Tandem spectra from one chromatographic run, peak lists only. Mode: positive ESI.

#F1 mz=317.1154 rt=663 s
317.116,1.00 256.964,0.17 282.249,0.03 300.252,0.03 98.978,0.02 219.091,0.02 154.931,0.02 196.969,0.01 128.957,0.01 197.005,0.01 257.273,0.01 102.093,0.01 88.111,0.01 197.082,0.01 258.254,0.01 257.967,0.01 249.053,0.01 299.170,0.01 179.094,0.01 135.007,0.01 300.218,0.01 130.999,0.01 257.977,0.01 258.123,0.01 237.026,0.01 234.966,0.01 233.148,0.01 171.071,0.01 264.233,0.01 258.996,0.01 257.111,0.01 246.233,0.01 235.047,0.01

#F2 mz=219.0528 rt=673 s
98.976,1.00 159.033,0.37 203.139,0.19 158.996,0.12 159.012,0.09 99.981,0.07 159.048,0.06 147.102,0.04 54.988,0.04 177.054,0.04 177.979,0.03 173.102,0.03 100.041,0.03 175.157,0.03 159.119,0.02 135.969,0.02 119.083,0.02 119.095,0.02

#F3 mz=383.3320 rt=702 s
301.140,1.00 383.331,0.77

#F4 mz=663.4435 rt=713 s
663.452,1.00 607.390,0.28 551.327,0.23 495.264,0.22 439.201,0.07 383.140,0.02 301.136,0.01 302.146,0.01 327.079,0.01

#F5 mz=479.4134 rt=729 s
88.113,1.00 89.116,0.22

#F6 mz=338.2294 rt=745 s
59.063,1.00 60.083,0.21 60.065,0.20 149.023,0.07 279.157,0.05 321.317,0.04 278.945,0.03 277.960,0.03 88.113,0.03 303.304,0.02 256.267,0.02

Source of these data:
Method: QTOF positive mode
Run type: standard
Material: lipid standards
Title: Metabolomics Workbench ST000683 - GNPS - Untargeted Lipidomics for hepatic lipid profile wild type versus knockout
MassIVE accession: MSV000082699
